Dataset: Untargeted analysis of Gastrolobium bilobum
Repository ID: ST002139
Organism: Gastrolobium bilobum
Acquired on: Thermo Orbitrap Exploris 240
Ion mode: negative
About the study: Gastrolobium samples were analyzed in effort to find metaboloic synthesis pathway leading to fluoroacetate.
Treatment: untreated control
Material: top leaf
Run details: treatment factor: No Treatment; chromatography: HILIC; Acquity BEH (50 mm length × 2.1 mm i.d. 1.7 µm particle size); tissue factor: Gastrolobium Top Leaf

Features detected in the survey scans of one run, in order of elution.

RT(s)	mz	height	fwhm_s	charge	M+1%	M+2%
16	159.066	3.6e5	1	-	-	-
16	291.105	2.7e5	1	-	-	-
16	211.134	2.3e5	0	-	-	-
16	197.082	2.0e5	1	-	-	-
16	338.157	1.5e5	1	-	-	-
16	293.102	1.3e5	1	-	-	-
16	229.108	1.1e5	1	-	-	-
16	283.082	9.7e4	1	-	-	-
16	199.061	9.2e4	1	-	-	-
16	419.117	6.7e4	1	-	-	-
16	355.110	5.6e5	1	-	-	-
16	513.231	4.6e5	0	-	-	-
16	433.126	4.0e5	1	-	-	-
16	227.093	3.9e5	1	-	-	-
16	269.131	2.6e5	1	-	-	-
16	207.051	2.5e5	1	-	-	-
16	294.047	2.1e5	0	-	-	-
16	400.227	1.5e5	1	-	-	-
16	439.196	8.3e4	1	-	-	-
16	399.133	6.6e5	1	-	-	-
16	275.038	9.2e4	1	-	-	-
17	471.220	6.8e5	1	-	-	-
17	313.100	6.0e5	1	-	-	-
17	93.008	4.5e5	4	-	-	-
17	205.035	4.0e5	1	-	-	-
17	369.025	4.0e5	1	-	-	-
17	243.009	3.8e5	1	-	-	-
17	279.011	3.1e5	1	-	-	-
17	375.021	2.7e5	1	-	-	-
17	315.096	2.3e5	1	-	-	-
17	142.999	2.2e5	1	-	-	-
17	287.002	2.1e5	8	-	-	-
17	251.041	1.9e5	1	-	-	-
17	208.986	1.4e5	1	-	-	-
17	336.859	1.2e5	1	-	-	-
17	323.128	1.0e5	1	-	-	-
17	256.086	7.6e4	1	-	-	-
17	356.011	6.8e4	1	-	-	-
17	362.875	6.1e4	2	-	-	-
17	138.860	5.4e4	1	-	-	-
17	134.865	5.3e5	1	-	-	-
17	212.885	3.8e5	1	-	-	-
17	377.019	2.8e5	1	-	-	-
17	239.904	1.8e5	1	-	-	-
17	474.918	1.7e5	1	-	-	-
17	441.113	1.4e5	1	-	-	-
17	189.932	1.4e5	2	-	-	-
17	213.917	9.2e4	1	-	-	-
17	242.899	7.2e4	1	-	-	-
17	159.887	7.0e4	1	-	-	-
17	432.187	7.0e4	1	-	-	-
17	146.923	6.8e4	1	-	-	-
17	122.894	6.7e4	1	-	-	-
17	359.089	6.2e4	1	-	-	-
17	292.896	6.2e4	1	-	-	-
17	144.943	6.0e4	4	-	-	-
17	373.001	5.9e4	1	-	-	-
17	243.899	5.6e5	1	-	-	-
17	185.866	3.4e5	1	-	-	-
17	278.068	2.6e5	1	-	-	-
17	206.042	2.6e5	0	-	-	-
17	136.863	2.5e5	1	-	-	-
17	224.909	2.4e5	1	-	-	-
17	361.084	2.2e5	1	-	-	-
17	245.895	2.0e5	1	-	-	-
17	155.874	1.9e5	1	-	-	-
17	168.887	1.9e5	1	-	-	-
17	339.021	1.7e5	1	-	-	-
17	240.902	1.6e5	1	-	-	-
17	195.906	1.6e5	1	-	-	-
17	143.046	1.4e5	1	-	-	-
17	143.865	1.2e5	2	-	-	-
17	366.857	7.5e4	2	-	-	-
17	199.007	7.3e4	1	-	-	-
17	170.884	6.1e4	1	-	-	-
17	435.187	6.0e4	1	-	-	-
17	191.855	5.7e5	1	-	-	-
17	179.035	5.0e5	1	1	11	-
17	377.070	4.8e5	1	-	-	-
17	141.868	2.1e5	1	-	-	-
17	299.054	1.5e5	1	-	-	-
17	261.078	1.4e5	1	-	-	-
17	188.933	1.3e5	5	-	-	-
17	207.078	1.1e5	1	-	-	-
17	157.872	9.6e4	2	-	-	-
17	265.877	8.6e4	1	-	-	-
17	88.004	6.3e4	3	-	-	-
17	407.008	6.0e4	1	-	-	-
17	163.929	5.9e4	3	-	-	-
17	559.312	2.4e5	1	1	28	18
17	347.039	2.0e5	1	-	-	-
17	213.883	1.2e5	1	-	-	-
17	339.838	1.0e5	2	-	-	-
17	386.841	1.0e5	3	-	-	-
17	210.867	8.7e4	1	-	-	-
17	159.879	7.2e4	2	-	-	-
17	194.989	5.4e4	2	-	-	-
17	84.951	3.4e5	1	-	-	-
17	167.932	3.2e5	1	-	-	-
17	164.836	2.8e5	2	-	-	-
